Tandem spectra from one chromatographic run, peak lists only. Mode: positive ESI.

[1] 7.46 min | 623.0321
mz:289.946 int:70, mz:311.943 int:53, mz:329.963 int:47, mz:331.951 int:126,
mz:351.960 int:91, mz:353.959 int:93, mz:393.970 int:195, mz:394.969 int:46,
mz:411.982 int:71, mz:413.980 int:163, mz:415.972 int:139, mz:455.986 int:220,
mz:457.987 int:62, mz:475.992 int:232, mz:477.990 int:352, mz:478.987 int:71,
mz:540.006 int:999, mz:541.005 int:74, mz:558.016 int:319, mz:559.018 int:55,
mz:620.703 int:83, mz:623.031 int:983

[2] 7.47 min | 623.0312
mz:247.931 int:43, mz:287.949 int:52, mz:289.942 int:109, mz:290.929 int:44,
mz:331.953 int:153, mz:333.949 int:71, mz:351.958 int:90, mz:353.954 int:57,
mz:393.970 int:260, mz:413.975 int:172, mz:415.970 int:156, mz:455.990 int:154,
mz:456.986 int:43, mz:457.981 int:76, mz:475.992 int:248, mz:477.989 int:498,
mz:478.994 int:49, mz:540.006 int:999, mz:541.007 int:143, mz:558.018 int:315,
mz:559.019 int:56, mz:623.032 int:813

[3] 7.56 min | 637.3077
mz:119.084 int:145, mz:133.104 int:120, mz:147.117 int:360, mz:159.080 int:64,
mz:163.111 int:65, mz:167.106 int:75, mz:227.046 int:126, mz:239.054 int:72,
mz:283.258 int:64, mz:295.105 int:131, mz:337.023 int:733, mz:338.022 int:136,
mz:393.084 int:999, mz:394.085 int:181, mz:469.120 int:99, mz:525.177 int:692,
mz:526.180 int:202, mz:581.244 int:961, mz:582.232 int:245, mz:583.245 int:83,
mz:634.700 int:82, mz:637.309 int:149

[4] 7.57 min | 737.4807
mz:139.037 int:566, mz:207.100 int:588, mz:211.059 int:514, mz:223.130 int:671,
mz:263.124 int:827, mz:322.138 int:421, mz:323.142 int:402, mz:335.144 int:693,
mz:389.229 int:441, mz:405.257 int:548, mz:407.237 int:786, mz:423.235 int:999,
mz:447.231 int:443, mz:461.249 int:546, mz:474.379 int:440, mz:519.251 int:429,
mz:559.362 int:432, mz:573.351 int:473, mz:577.370 int:994, mz:578.376 int:446,
mz:607.340 int:442, mz:737.480 int:957

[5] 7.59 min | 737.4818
mz:139.037 int:116, mz:207.099 int:154, mz:211.057 int:114, mz:223.127 int:125,
mz:263.125 int:254, mz:333.200 int:150, mz:335.146 int:323, mz:349.162 int:140,
mz:423.238 int:200, mz:435.236 int:213, mz:445.259 int:192, mz:447.234 int:999,
mz:448.239 int:224, mz:461.245 int:382, mz:559.361 int:122, mz:573.340 int:484,
mz:574.344 int:143, mz:575.391 int:132, mz:577.368 int:457, mz:591.384 int:173,
mz:607.347 int:470, mz:737.479 int:290

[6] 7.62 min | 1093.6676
mz:120.084 int:97, mz:167.109 int:89, mz:333.198 int:91, mz:375.220 int:103,
mz:389.229 int:116, mz:419.243 int:98, mz:435.223 int:107, mz:489.286 int:93,
mz:504.265 int:91, mz:515.297 int:105, mz:517.287 int:107, mz:573.338 int:97,
mz:643.339 int:97, mz:666.639 int:153, mz:685.391 int:90, mz:795.472 int:91,
mz:897.541 int:94, mz:929.549 int:94, mz:933.560 int:164, mz:1006.587 int:128,
mz:1091.670 int:151, mz:1093.672 int:999

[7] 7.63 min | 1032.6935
mz:107.087 int:5, mz:177.125 int:6, mz:265.146 int:6, mz:368.258 int:13,
mz:369.253 int:10, mz:467.322 int:9, mz:631.414 int:5, mz:758.513 int:64,
mz:759.523 int:17, mz:760.525 int:9, mz:818.553 int:5, mz:846.530 int:6,
mz:944.639 int:11, mz:945.662 int:7, mz:1030.670 int:8, mz:1032.695 int:999

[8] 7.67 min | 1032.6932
mz:109.102 int:81, mz:157.101 int:82, mz:187.149 int:140, mz:195.114 int:92,
mz:207.100 int:75, mz:232.074 int:77, mz:237.158 int:89, mz:241.148 int:82,
mz:259.206 int:98, mz:260.166 int:84, mz:273.106 int:94, mz:301.208 int:124,
mz:302.209 int:73, mz:303.224 int:78, mz:573.326 int:77, mz:591.521 int:83,
mz:592.677 int:91, mz:612.357 int:72, mz:758.500 int:100, mz:1029.706 int:85,
mz:1030.697 int:79, mz:1032.700 int:999

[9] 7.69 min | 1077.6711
mz:333.201 int:56, mz:461.251 int:52, mz:599.354 int:52, mz:629.367 int:52,
mz:645.360 int:58, mz:699.438 int:60, mz:739.439 int:53, mz:755.466 int:61,
mz:771.466 int:76, mz:829.475 int:52, mz:915.556 int:77, mz:917.558 int:153,
mz:918.563 int:92, mz:919.573 int:56, mz:933.556 int:83, mz:989.586 int:103,
mz:990.581 int:58, mz:1043.670 int:66, mz:1073.631 int:59, mz:1074.633 int:51,
mz:1075.659 int:242, mz:1077.672 int:999

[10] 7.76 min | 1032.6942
mz:145.095 int:13, mz:175.108 int:14, mz:191.104 int:19, mz:203.107 int:19,
mz:259.169 int:287, mz:260.171 int:34, mz:261.181 int:26, mz:411.321 int:20,
mz:463.279 int:14, mz:489.208 int:22, mz:507.203 int:14, mz:561.261 int:38,
mz:592.673 int:27, mz:693.359 int:17, mz:758.512 int:71, mz:759.515 int:42,
mz:944.620 int:17, mz:945.651 int:14, mz:969.571 int:35, mz:970.565 int:14,
mz:1002.573 int:26, mz:1032.696 int:999

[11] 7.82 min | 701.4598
mz:184.074 int:411, mz:211.057 int:540, mz:223.130 int:659, mz:247.130 int:518,
mz:303.155 int:409, mz:333.205 int:632, mz:335.147 int:398, mz:335.221 int:533,
mz:343.184 int:380, mz:375.179 int:424, mz:391.248 int:422, mz:435.235 int:383,
mz:463.262 int:856, mz:485.290 int:381, mz:487.265 int:999, mz:503.295 int:541,
mz:527.296 int:699, mz:567.328 int:630, mz:575.355 int:971, mz:613.372 int:733,
mz:615.392 int:670, mz:655.420 int:389

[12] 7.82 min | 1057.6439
mz:331.185 int:209, mz:347.177 int:247, mz:429.227 int:325, mz:445.256 int:218,
mz:557.348 int:286, mz:573.340 int:223, mz:589.331 int:500, mz:590.339 int:263,
mz:601.333 int:288, mz:613.346 int:303, mz:629.368 int:245, mz:630.364 int:252,
mz:641.373 int:432, mz:667.384 int:267, mz:723.436 int:313, mz:741.460 int:543,
mz:742.456 int:323, mz:853.511 int:228, mz:899.549 int:413, mz:900.555 int:228,
mz:1012.611 int:289, mz:1057.641 int:999

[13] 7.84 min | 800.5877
mz:184.074 int:115, mz:236.150 int:672, mz:402.246 int:104, mz:416.260 int:159,
mz:456.367 int:183, mz:474.378 int:999, mz:475.382 int:337, mz:510.342 int:112,
mz:528.391 int:104, mz:628.481 int:174, mz:638.491 int:159, mz:640.475 int:544,
mz:641.480 int:195, mz:654.493 int:305, mz:656.480 int:97, mz:730.560 int:105,
mz:732.575 int:271, mz:733.580 int:159, mz:748.569 int:396, mz:749.578 int:270,
mz:766.575 int:106, mz:800.584 int:142

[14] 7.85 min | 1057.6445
mz:335.219 int:273, mz:429.220 int:265, mz:555.300 int:324, mz:583.355 int:389,
mz:603.352 int:261, mz:613.335 int:272, mz:629.352 int:323, mz:669.395 int:260,
mz:681.422 int:287, mz:695.409 int:259, mz:739.429 int:309, mz:741.458 int:341,
mz:811.454 int:363, mz:865.535 int:285, mz:866.536 int:300, mz:899.550 int:298,
mz:901.570 int:312, mz:971.568 int:548, mz:972.580 int:315, mz:1011.617 int:358,
mz:1012.597 int:278, mz:1057.648 int:999

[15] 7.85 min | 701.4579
mz:184.073 int:278, mz:209.114 int:254, mz:247.132 int:272, mz:263.124 int:412,
mz:317.210 int:247, mz:323.142 int:246, mz:333.206 int:603, mz:391.244 int:303,
mz:447.234 int:999, mz:461.248 int:270, mz:463.264 int:285, mz:475.265 int:340,
mz:487.265 int:685, mz:488.276 int:361, mz:527.296 int:808, mz:555.328 int:249,
mz:573.349 int:267, mz:575.352 int:475, mz:613.375 int:434, mz:614.376 int:265,
mz:615.385 int:281, mz:701.463 int:281

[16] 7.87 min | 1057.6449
mz:109.106 int:274, mz:331.188 int:452, mz:347.182 int:234, mz:389.226 int:256,
mz:517.270 int:283, mz:557.355 int:263, mz:584.357 int:399, mz:585.365 int:262,
mz:589.315 int:276, mz:627.378 int:334, mz:629.368 int:365, mz:643.382 int:422,
mz:669.398 int:386, mz:683.395 int:240, mz:741.443 int:271, mz:811.459 int:444,
mz:865.526 int:235, mz:867.540 int:300, mz:901.558 int:246, mz:971.592 int:235,
mz:1023.639 int:254, mz:1057.642 int:999

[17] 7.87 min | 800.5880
mz:144.105 int:117, mz:184.073 int:380, mz:236.149 int:477, mz:416.265 int:113,
mz:428.263 int:104, mz:456.363 int:124, mz:474.377 int:999, mz:475.380 int:291,
mz:476.386 int:103, mz:510.346 int:119, mz:528.379 int:112, mz:638.490 int:111,
mz:640.481 int:261, mz:641.481 int:176, mz:654.486 int:116, mz:656.465 int:139,
mz:666.496 int:105, mz:732.577 int:422, mz:733.594 int:130, mz:748.576 int:270,
mz:749.582 int:113, mz:800.593 int:140

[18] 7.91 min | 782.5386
mz:151.074 int:133, mz:184.073 int:983, mz:185.044 int:250, mz:201.037 int:999,
mz:202.045 int:259, mz:203.053 int:732, mz:295.117 int:107, mz:312.117 int:185,
mz:313.125 int:266, mz:320.256 int:507, mz:321.262 int:130, mz:390.297 int:552,
mz:391.304 int:149, mz:404.313 int:401, mz:554.330 int:310, mz:582.365 int:283,
mz:583.365 int:195, mz:584.367 int:99, mz:612.375 int:290, mz:613.381 int:107,
mz:764.526 int:125, mz:782.539 int:733

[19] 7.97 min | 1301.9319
mz:375.303 int:54, mz:449.302 int:999, mz:450.304 int:279, mz:451.307 int:45,
mz:467.311 int:289, mz:468.317 int:90, mz:875.617 int:35

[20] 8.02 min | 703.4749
mz:207.099 int:172, mz:211.059 int:71, mz:223.130 int:70, mz:263.126 int:194,
mz:317.208 int:79, mz:335.145 int:135, mz:335.217 int:184, mz:391.243 int:121,
mz:435.236 int:72, mz:445.253 int:104, mz:446.264 int:169, mz:463.266 int:383,
mz:464.270 int:82, mz:475.269 int:112, mz:487.267 int:999, mz:488.270 int:233,
mz:557.345 int:209, mz:558.346 int:81, mz:575.353 int:398, mz:576.360 int:155,
mz:615.388 int:248, mz:616.389 int:76

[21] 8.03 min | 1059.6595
mz:333.195 int:182, mz:389.223 int:152, mz:429.223 int:159, mz:445.259 int:181,
mz:573.337 int:181, mz:585.345 int:149, mz:589.339 int:220, mz:613.334 int:347,
mz:627.341 int:218, mz:629.364 int:232, mz:643.360 int:167, mz:643.393 int:191,
mz:739.432 int:152, mz:741.443 int:170, mz:773.433 int:168, mz:774.448 int:191,
mz:813.478 int:163, mz:901.562 int:299, mz:971.571 int:254, mz:1013.608 int:152,
mz:1025.655 int:185, mz:1059.662 int:999

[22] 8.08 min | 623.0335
mz:245.938 int:62, mz:287.945 int:64, mz:289.943 int:127, mz:290.923 int:76,
mz:291.938 int:71, mz:331.954 int:153, mz:349.965 int:67, mz:351.957 int:110,
mz:353.959 int:73, mz:393.971 int:245, mz:395.966 int:66, mz:413.977 int:158,
mz:415.967 int:169, mz:455.986 int:204, mz:475.991 int:152, mz:477.989 int:404,
mz:478.992 int:95, mz:540.004 int:999, mz:541.012 int:88, mz:558.016 int:386,
mz:620.710 int:344, mz:623.032 int:935

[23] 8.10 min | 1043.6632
mz:335.212 int:450, mz:377.314 int:268, mz:447.234 int:279, mz:455.239 int:220,
mz:557.360 int:219, mz:613.448 int:309, mz:615.371 int:230, mz:615.454 int:556,
mz:616.463 int:342, mz:617.472 int:716, mz:618.482 int:260, mz:701.467 int:219,
mz:727.461 int:279, mz:753.453 int:288, mz:755.443 int:295, mz:795.493 int:234,
mz:811.485 int:266, mz:883.542 int:334, mz:885.568 int:224, mz:955.578 int:470,
mz:1041.643 int:429, mz:1043.662 int:999

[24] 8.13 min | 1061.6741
mz:333.203 int:99, mz:335.216 int:69, mz:545.380 int:143, mz:599.352 int:63,
mz:615.458 int:187, mz:616.462 int:72, mz:629.367 int:94, mz:633.468 int:236,
mz:634.472 int:71, mz:641.361 int:62, mz:643.377 int:84, mz:715.440 int:70,
mz:755.466 int:95, mz:813.477 int:95, mz:843.562 int:81, mz:901.564 int:86,
mz:973.588 int:563, mz:974.587 int:326, mz:975.596 int:90, mz:1043.669 int:62,
mz:1059.659 int:100, mz:1061.677 int:999

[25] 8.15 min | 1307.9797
mz:131.084 int:44, mz:133.103 int:53, mz:173.131 int:42, mz:184.074 int:55,
mz:206.132 int:50, mz:215.140 int:55, mz:277.237 int:42, mz:314.190 int:45,
mz:315.167 int:43, mz:377.318 int:97, mz:395.326 int:55, mz:424.360 int:66,
mz:437.252 int:80, mz:451.317 int:999, mz:452.320 int:240, mz:453.319 int:107,
mz:469.323 int:336, mz:470.333 int:87, mz:629.437 int:53, mz:630.406 int:46,
mz:685.464 int:79, mz:879.648 int:90

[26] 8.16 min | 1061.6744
mz:333.203 int:119, mz:587.354 int:82, mz:589.332 int:105, mz:603.348 int:72,
mz:615.354 int:88, mz:629.362 int:113, mz:643.381 int:70, mz:699.448 int:72,
mz:715.444 int:86, mz:741.458 int:94, mz:755.474 int:117, mz:813.477 int:148,
mz:843.553 int:78, mz:867.552 int:73, mz:901.569 int:117, mz:902.572 int:87,
mz:903.571 int:80, mz:933.556 int:91, mz:973.586 int:465, mz:974.591 int:279,
mz:975.596 int:112, mz:1061.676 int:999

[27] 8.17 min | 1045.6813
mz:333.205 int:155, mz:335.217 int:132, mz:389.235 int:135, mz:517.342 int:133,
mz:557.342 int:189, mz:617.365 int:185, mz:643.377 int:155, mz:699.457 int:206,
mz:717.447 int:136, mz:739.454 int:146, mz:785.484 int:135, mz:797.484 int:224,
mz:811.508 int:156, mz:881.572 int:135, mz:885.566 int:315, mz:917.556 int:133,
mz:923.584 int:152, mz:957.590 int:717, mz:958.604 int:361, mz:959.600 int:138,
mz:1043.670 int:163, mz:1045.686 int:999

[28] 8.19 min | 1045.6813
mz:333.203 int:97, mz:589.356 int:92, mz:615.349 int:85, mz:627.391 int:93,
mz:685.391 int:91, mz:700.438 int:90, mz:717.446 int:99, mz:729.438 int:91,
mz:739.468 int:92, mz:753.462 int:96, mz:755.472 int:128, mz:769.483 int:87,
mz:773.472 int:89, mz:827.572 int:97, mz:867.570 int:120, mz:885.574 int:186,
mz:886.581 int:96, mz:957.597 int:418, mz:958.594 int:227, mz:959.595 int:91,
mz:1043.667 int:168, mz:1045.685 int:999

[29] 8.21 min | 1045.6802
mz:333.203 int:85, mz:629.367 int:75, mz:643.382 int:68, mz:685.393 int:68,
mz:699.436 int:61, mz:755.466 int:90, mz:769.472 int:60, mz:771.464 int:59,
mz:773.480 int:69, mz:797.482 int:83, mz:811.494 int:70, mz:867.561 int:79,
mz:883.581 int:77, mz:885.568 int:158, mz:886.576 int:82, mz:899.589 int:72,
mz:917.567 int:96, mz:957.591 int:318, mz:958.593 int:200, mz:959.599 int:83,
mz:1043.668 int:97, mz:1045.680 int:999

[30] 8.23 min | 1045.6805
mz:589.336 int:68, mz:629.364 int:104, mz:643.381 int:71, mz:701.457 int:65,
mz:725.455 int:67, mz:739.481 int:81, mz:741.458 int:96, mz:755.469 int:125,
mz:773.480 int:100, mz:797.483 int:123, mz:813.471 int:67, mz:867.564 int:80,
mz:883.586 int:80, mz:885.572 int:181, mz:886.578 int:102, mz:899.585 int:82,
mz:901.570 int:85, mz:957.592 int:397, mz:958.596 int:217, mz:959.599 int:65,
mz:1043.663 int:97, mz:1045.682 int:999

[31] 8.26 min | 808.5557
mz:109.103 int:128, mz:184.075 int:720, mz:185.041 int:148, mz:191.107 int:145,
mz:201.039 int:999, mz:202.047 int:209, mz:203.052 int:797, mz:313.117 int:214,
mz:314.083 int:141, mz:330.162 int:157, mz:346.271 int:450, mz:347.280 int:270,
mz:416.314 int:532, mz:417.308 int:165, mz:430.328 int:253, mz:446.319 int:192,
mz:461.317 int:153, mz:580.336 int:256, mz:608.373 int:252, mz:609.372 int:242,
mz:638.382 int:192, mz:808.552 int:744

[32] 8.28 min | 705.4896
mz:184.074 int:265, mz:185.078 int:35, mz:207.100 int:122, mz:263.125 int:121,
mz:335.148 int:70, mz:377.187 int:44, mz:435.234 int:70, mz:447.234 int:999,
mz:448.239 int:244, mz:449.239 int:34, mz:487.271 int:37, mz:543.365 int:154,
mz:544.367 int:97, mz:557.339 int:33, mz:557.385 int:47, mz:559.361 int:104,
mz:560.358 int:40, mz:575.353 int:105, mz:576.362 int:32, mz:577.369 int:243,
mz:578.373 int:83, mz:669.477 int:42

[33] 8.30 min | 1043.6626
mz:333.201 int:179, mz:599.352 int:159, mz:611.354 int:154, mz:629.364 int:192,
mz:643.350 int:150, mz:645.357 int:147, mz:697.429 int:184, mz:713.448 int:175,
mz:725.458 int:153, mz:743.474 int:148, mz:755.462 int:151, mz:771.463 int:190,
mz:795.483 int:150, mz:881.570 int:166, mz:883.560 int:263, mz:884.553 int:183,
mz:885.566 int:227, mz:955.571 int:333, mz:956.585 int:250, mz:957.585 int:217,
mz:958.619 int:146, mz:1043.670 int:999

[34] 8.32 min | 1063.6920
mz:571.323 int:62, mz:573.334 int:65, mz:589.329 int:113, mz:603.353 int:77,
mz:615.383 int:63, mz:661.364 int:83, mz:683.451 int:72, mz:729.456 int:95,
mz:731.454 int:65, mz:755.448 int:64, mz:787.472 int:65, mz:843.552 int:60,
mz:889.576 int:68, mz:903.579 int:167, mz:904.589 int:81, mz:917.589 int:64,
mz:933.556 int:78, mz:934.565 int:89, mz:975.594 int:91, mz:976.609 int:69,
mz:1061.693 int:133, mz:1063.696 int:999

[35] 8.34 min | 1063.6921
mz:573.335 int:46, mz:587.351 int:86, mz:589.342 int:73, mz:601.342 int:46,
mz:603.353 int:86, mz:615.362 int:45, mz:629.372 int:63, mz:631.355 int:52,
mz:715.433 int:61, mz:729.462 int:51, mz:731.468 int:46, mz:743.472 int:61,
mz:757.488 int:45, mz:885.568 int:49, mz:901.588 int:77, mz:903.581 int:222,
mz:904.586 int:103, mz:917.599 int:68, mz:933.558 int:74, mz:975.598 int:63,
mz:1061.686 int:86, mz:1063.694 int:999

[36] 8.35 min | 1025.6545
mz:207.101 int:336, mz:445.254 int:496, mz:589.338 int:322, mz:629.368 int:451,
mz:653.361 int:353, mz:669.400 int:420, mz:681.402 int:445, mz:683.448 int:361,
mz:709.442 int:320, mz:739.470 int:327, mz:741.455 int:347, mz:755.486 int:329,
mz:763.483 int:349, mz:779.470 int:692, mz:781.483 int:475, mz:782.489 int:382,
mz:797.501 int:344, mz:821.519 int:445, mz:867.561 int:570, mz:868.564 int:478,
mz:939.580 int:661, mz:1025.662 int:999

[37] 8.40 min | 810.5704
mz:184.072 int:275, mz:185.041 int:120, mz:201.037 int:874, mz:202.043 int:205,
mz:203.053 int:999, mz:295.116 int:144, mz:312.118 int:262, mz:313.123 int:309,
mz:330.153 int:221, mz:348.287 int:533, mz:349.289 int:123, mz:418.329 int:303,
mz:432.344 int:393, mz:582.351 int:140, mz:610.387 int:168, mz:611.405 int:210,
mz:640.398 int:203, mz:664.397 int:536, mz:665.400 int:265, mz:792.565 int:172,
mz:793.565 int:182, mz:810.570 int:795

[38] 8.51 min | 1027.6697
mz:557.346 int:213, mz:564.642 int:369, mz:565.647 int:409, mz:587.357 int:211,
mz:629.365 int:626, mz:630.379 int:226, mz:641.377 int:272, mz:669.401 int:265,
mz:683.444 int:235, mz:723.447 int:201, mz:741.455 int:535, mz:742.458 int:283,
mz:757.488 int:197, mz:781.486 int:365, mz:782.494 int:206, mz:851.563 int:235,
mz:853.515 int:225, mz:869.569 int:309, mz:939.575 int:470, mz:940.591 int:292,
mz:941.597 int:299, mz:1027.671 int:999

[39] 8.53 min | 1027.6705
mz:333.202 int:196, mz:335.223 int:204, mz:536.613 int:731, mz:537.614 int:210,
mz:589.334 int:276, mz:629.367 int:478, mz:669.393 int:236, mz:723.448 int:252,
mz:739.476 int:189, mz:741.463 int:385, mz:742.456 int:214, mz:755.473 int:194,
mz:781.495 int:251, mz:795.497 int:191, mz:853.506 int:226, mz:869.576 int:323,
mz:870.582 int:197, mz:939.586 int:466, mz:940.578 int:269, mz:941.598 int:453,
mz:981.627 int:230, mz:1027.672 int:999

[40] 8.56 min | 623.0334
mz:289.943 int:84, mz:311.946 int:53, mz:331.951 int:157, mz:349.965 int:55,
mz:351.959 int:108, mz:371.970 int:59, mz:373.963 int:65, mz:391.978 int:52,
mz:393.970 int:224, mz:413.976 int:163, mz:415.972 int:121, mz:455.988 int:195,
mz:457.981 int:73, mz:475.990 int:178, mz:476.338 int:137, mz:477.988 int:367,
mz:540.006 int:986, mz:540.999 int:92, mz:558.011 int:283, mz:559.015 int:65,
mz:620.705 int:631, mz:623.034 int:999

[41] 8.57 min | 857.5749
mz:159.116 int:149, mz:173.123 int:213, mz:175.119 int:150, mz:265.139 int:190,
mz:377.233 int:158, mz:393.352 int:534, mz:411.363 int:919, mz:413.377 int:153,
mz:417.226 int:172, mz:429.372 int:999, mz:430.373 int:387, mz:587.353 int:166,
mz:617.369 int:199, mz:629.363 int:174, mz:641.366 int:526, mz:642.360 int:210,
mz:729.458 int:404, mz:730.457 int:185, mz:751.479 int:247, mz:769.485 int:301,
mz:770.490 int:179, mz:857.580 int:177

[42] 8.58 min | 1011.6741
mz:277.216 int:198, mz:333.199 int:189, mz:335.221 int:241, mz:389.228 int:214,
mz:653.416 int:197, mz:669.395 int:229, mz:669.466 int:217, mz:681.423 int:262,
mz:683.446 int:213, mz:699.446 int:209, mz:723.448 int:243, mz:725.466 int:361,
mz:741.451 int:286, mz:757.490 int:238, mz:779.500 int:259, mz:813.525 int:206,
mz:853.587 int:411, mz:923.589 int:387, mz:924.597 int:378, mz:925.604 int:260,
mz:1009.666 int:204, mz:1011.680 int:999

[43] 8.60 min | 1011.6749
mz:149.131 int:216, mz:163.113 int:290, mz:277.215 int:257, mz:429.376 int:384,
mz:475.266 int:245, mz:613.350 int:208, mz:629.361 int:205, mz:669.409 int:271,
mz:701.455 int:201, mz:739.465 int:337, mz:765.492 int:298, mz:781.506 int:227,
mz:851.565 int:361, mz:854.577 int:245, mz:905.569 int:252, mz:921.579 int:205,
mz:923.596 int:522, mz:924.594 int:265, mz:925.604 int:258, mz:926.612 int:220,
mz:1009.654 int:293, mz:1011.681 int:999

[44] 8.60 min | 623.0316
mz:125.993 int:51, mz:269.936 int:74, mz:289.944 int:74, mz:290.925 int:49,
mz:311.949 int:54, mz:331.952 int:138, mz:351.960 int:101, mz:353.953 int:73,
mz:393.970 int:166, mz:413.974 int:170, mz:415.973 int:141, mz:416.957 int:49,
mz:455.985 int:176, mz:457.985 int:67, mz:475.995 int:237, mz:477.986 int:343,
mz:478.988 int:78, mz:540.007 int:999, mz:541.007 int:137, mz:558.016 int:431,
mz:620.708 int:633, mz:623.032 int:901

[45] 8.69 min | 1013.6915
mz:277.215 int:287, mz:333.201 int:225, mz:335.220 int:372, mz:505.273 int:250,
mz:557.342 int:225, mz:587.356 int:228, mz:597.374 int:232, mz:629.366 int:240,
mz:723.471 int:213, mz:725.428 int:220, mz:741.477 int:320, mz:755.481 int:304,
mz:781.489 int:217, mz:797.480 int:280, mz:813.504 int:226, mz:837.510 int:317,
mz:885.563 int:293, mz:907.586 int:281, mz:925.604 int:855, mz:926.611 int:617,
mz:1011.674 int:219, mz:1013.696 int:999

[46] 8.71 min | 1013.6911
mz:335.217 int:157, mz:683.444 int:149, mz:701.464 int:152, mz:739.485 int:148,
mz:741.490 int:231, mz:765.490 int:185, mz:781.485 int:173, mz:795.497 int:133,
mz:797.484 int:144, mz:813.514 int:136, mz:837.505 int:231, mz:838.522 int:127,
mz:853.588 int:239, mz:854.587 int:136, mz:867.589 int:173, mz:868.590 int:123,
mz:885.570 int:205, mz:907.590 int:197, mz:925.603 int:999, mz:926.603 int:540,
mz:927.615 int:206, mz:1013.688 int:895

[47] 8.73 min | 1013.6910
mz:335.222 int:188, mz:557.354 int:148, mz:571.360 int:159, mz:617.367 int:148,
mz:629.368 int:221, mz:669.400 int:163, mz:685.462 int:213, mz:701.464 int:280,
mz:741.491 int:363, mz:755.496 int:144, mz:757.490 int:149, mz:781.486 int:176,
mz:782.491 int:145, mz:835.571 int:192, mz:853.583 int:300, mz:854.594 int:166,
mz:867.602 int:160, mz:907.592 int:168, mz:925.605 int:820, mz:926.606 int:410,
mz:927.606 int:154, mz:1013.694 int:999

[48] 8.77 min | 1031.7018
mz:181.045 int:188, mz:265.141 int:210, mz:333.200 int:250, mz:335.218 int:259,
mz:353.159 int:145, mz:405.222 int:144, mz:433.252 int:175, mz:517.345 int:159,
mz:545.333 int:145, mz:617.362 int:160, mz:629.368 int:284, mz:645.397 int:150,
mz:739.472 int:147, mz:757.483 int:154, mz:783.494 int:177, mz:901.581 int:162,
mz:941.625 int:207, mz:943.612 int:979, mz:944.617 int:672, mz:945.615 int:170,
mz:1029.689 int:437, mz:1031.703 int:999

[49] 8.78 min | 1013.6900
mz:277.211 int:193, mz:317.207 int:271, mz:629.366 int:241, mz:699.441 int:242,
mz:711.445 int:226, mz:725.469 int:277, mz:739.478 int:322, mz:741.469 int:273,
mz:756.470 int:195, mz:757.444 int:203, mz:795.476 int:197, mz:851.559 int:257,
mz:853.565 int:234, mz:865.571 int:207, mz:867.573 int:194, mz:885.565 int:535,
mz:886.583 int:215, mz:923.585 int:739, mz:924.582 int:254, mz:925.601 int:487,
mz:1011.674 int:999, mz:1013.696 int:940

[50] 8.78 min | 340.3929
mz:95.084 int:13, mz:102.097 int:52, mz:145.051 int:13, mz:338.340 int:389,
mz:340.392 int:999

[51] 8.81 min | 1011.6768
mz:317.209 int:235, mz:333.200 int:225, mz:611.353 int:215, mz:699.447 int:309,
mz:725.459 int:235, mz:737.485 int:246, mz:739.471 int:205, mz:741.450 int:212,
mz:773.484 int:203, mz:795.469 int:294, mz:797.487 int:266, mz:849.578 int:278,
mz:851.561 int:340, mz:853.573 int:194, mz:865.566 int:245, mz:883.561 int:478,
mz:884.557 int:354, mz:885.567 int:326, mz:923.584 int:844, mz:924.588 int:420,
mz:925.602 int:411, mz:1011.678 int:999

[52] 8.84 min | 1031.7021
mz:571.345 int:110, mz:589.335 int:234, mz:601.363 int:109, mz:603.352 int:133,
mz:629.368 int:284, mz:630.372 int:133, mz:643.382 int:177, mz:723.448 int:108,
mz:739.475 int:111, mz:741.460 int:286, mz:742.458 int:149, mz:755.473 int:202,
mz:783.503 int:118, mz:813.478 int:176, mz:867.560 int:120, mz:871.592 int:196,
mz:901.563 int:201, mz:903.581 int:187, mz:943.611 int:556, mz:944.617 int:311,
mz:945.622 int:118, mz:1031.702 int:999

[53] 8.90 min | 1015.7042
mz:405.224 int:124, mz:536.612 int:320, mz:537.619 int:119, mz:589.365 int:120,
mz:617.361 int:132, mz:629.360 int:141, mz:685.395 int:163, mz:685.461 int:127,
mz:699.457 int:122, mz:701.458 int:146, mz:755.481 int:133, mz:797.484 int:190,
mz:855.586 int:172, mz:856.600 int:118, mz:885.574 int:225, mz:925.603 int:185,
mz:926.610 int:145, mz:927.619 int:485, mz:928.617 int:265, mz:929.627 int:131,
mz:1013.695 int:279, mz:1015.707 int:999

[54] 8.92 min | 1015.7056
mz:335.219 int:143, mz:536.612 int:244, mz:589.334 int:225, mz:629.372 int:165,
mz:685.387 int:156, mz:701.456 int:156, mz:741.462 int:260, mz:743.476 int:153,
mz:755.468 int:187, mz:773.484 int:164, mz:781.480 int:144, mz:797.484 int:277,
mz:855.595 int:163, mz:885.572 int:308, mz:886.570 int:151, mz:887.578 int:143,
mz:925.595 int:322, mz:926.608 int:175, mz:927.619 int:375, mz:928.615 int:198,
mz:1013.694 int:382, mz:1015.701 int:999

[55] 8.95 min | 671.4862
mz:207.101 int:127, mz:208.105 int:52, mz:263.126 int:164, mz:264.128 int:37,
mz:313.270 int:38, mz:317.209 int:31, mz:335.144 int:37, mz:337.275 int:73,
mz:431.278 int:34, mz:541.346 int:47, mz:543.365 int:999, mz:544.366 int:354,
mz:545.365 int:66, mz:575.482 int:37, mz:583.383 int:35, mz:671.491 int:36

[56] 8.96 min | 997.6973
mz:335.219 int:436, mz:597.381 int:170, mz:667.460 int:177, mz:685.469 int:191,
mz:727.473 int:193, mz:739.474 int:231, mz:757.483 int:469, mz:758.493 int:231,
mz:781.490 int:311, mz:797.513 int:183, mz:798.520 int:180, mz:821.526 int:173,
mz:851.572 int:188, mz:869.572 int:474, mz:870.576 int:281, mz:891.596 int:280,
mz:892.602 int:235, mz:907.594 int:179, mz:909.607 int:999, mz:910.612 int:633,
mz:911.614 int:182, mz:997.697 int:728

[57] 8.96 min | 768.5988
mz:144.102 int:82, mz:162.112 int:50, mz:236.149 int:548, mz:456.371 int:202,
mz:474.378 int:999, mz:475.382 int:233, mz:476.384 int:52, mz:494.346 int:119,
mz:496.363 int:78, mz:512.355 int:214, mz:513.359 int:93, mz:528.390 int:51,
mz:680.516 int:120, mz:681.514 int:109, mz:732.580 int:75, mz:734.591 int:518,
mz:735.594 int:236, mz:736.587 int:54, mz:750.590 int:549, mz:751.591 int:301,
mz:752.605 int:58, mz:768.601 int:52

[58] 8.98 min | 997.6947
mz:335.216 int:718, mz:505.275 int:277, mz:597.371 int:302, mz:645.406 int:311,
mz:669.401 int:311, mz:739.483 int:306, mz:757.484 int:564, mz:779.505 int:331,
mz:781.484 int:307, mz:819.505 int:281, mz:821.517 int:496, mz:822.527 int:294,
mz:869.578 int:492, mz:870.585 int:280, mz:889.583 int:302, mz:891.593 int:380,
mz:907.594 int:999, mz:908.593 int:433, mz:909.606 int:820, mz:910.610 int:566,
mz:995.685 int:638, mz:997.695 int:922

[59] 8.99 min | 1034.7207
mz:265.144 int:154, mz:335.218 int:163, mz:337.159 int:161, mz:353.157 int:194,
mz:377.157 int:145, mz:395.203 int:161, mz:405.231 int:180, mz:445.260 int:150,
mz:559.361 int:171, mz:589.372 int:161, mz:618.363 int:170, mz:685.460 int:178,
mz:701.472 int:213, mz:702.494 int:154, mz:719.465 int:168, mz:770.495 int:237,
mz:873.602 int:374, mz:903.576 int:244, mz:904.590 int:148, mz:1030.698 int:227,
mz:1031.710 int:256, mz:1034.713 int:999

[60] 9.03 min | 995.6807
mz:333.203 int:427, mz:335.217 int:407, mz:445.255 int:635, mz:557.343 int:360,
mz:629.371 int:514, mz:669.393 int:795, mz:683.444 int:518, mz:709.434 int:446,
mz:737.460 int:372, mz:755.466 int:358, mz:757.481 int:379, mz:779.479 int:503,
mz:781.486 int:593, mz:782.496 int:370, mz:821.519 int:527, mz:867.562 int:439,
mz:869.579 int:527, mz:907.595 int:708, mz:908.595 int:467, mz:909.602 int:639,
mz:910.604 int:384, mz:995.682 int:999

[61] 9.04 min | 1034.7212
mz:559.352 int:212, mz:589.338 int:530, mz:601.340 int:250, mz:613.335 int:325,
mz:614.338 int:203, mz:617.360 int:216, mz:725.462 int:300, mz:729.462 int:211,
mz:731.468 int:212, mz:743.474 int:421, mz:744.473 int:358, mz:757.491 int:207,
mz:773.450 int:285, mz:783.501 int:254, mz:869.586 int:214, mz:871.597 int:321,
mz:873.613 int:275, mz:903.576 int:872, mz:904.578 int:453, mz:1030.678 int:220,
mz:1031.700 int:230, mz:1034.721 int:999

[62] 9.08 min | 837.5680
mz:217.152 int:57, mz:219.174 int:120, mz:305.184 int:68, mz:361.252 int:103,
mz:362.257 int:51, mz:363.266 int:78, mz:379.266 int:50, mz:429.330 int:102,
mz:430.327 int:53, mz:509.335 int:73, mz:511.354 int:86, mz:565.390 int:62,
mz:566.412 int:47, mz:567.417 int:999, mz:568.424 int:538, mz:569.430 int:103,
mz:600.419 int:91, mz:771.576 int:292, mz:772.574 int:166, mz:804.570 int:169,
mz:805.568 int:157, mz:837.562 int:120

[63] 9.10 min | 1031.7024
mz:181.047 int:293, mz:253.067 int:272, mz:309.135 int:284, mz:365.161 int:272,
mz:489.278 int:253, mz:577.338 int:416, mz:589.341 int:274, mz:601.337 int:623,
mz:627.390 int:301, mz:711.449 int:281, mz:713.502 int:285, mz:729.454 int:631,
mz:730.469 int:402, mz:731.471 int:334, mz:741.467 int:264, mz:743.469 int:270,
mz:771.494 int:285, mz:859.590 int:315, mz:943.603 int:294, mz:944.630 int:288,
mz:1029.698 int:400, mz:1031.706 int:999

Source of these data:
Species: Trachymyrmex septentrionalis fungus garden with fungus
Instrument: maXis
Extract: dichloromethane-methanol 2:1
Strain: JKS1884
Method: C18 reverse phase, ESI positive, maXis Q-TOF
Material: fungus garden
Study: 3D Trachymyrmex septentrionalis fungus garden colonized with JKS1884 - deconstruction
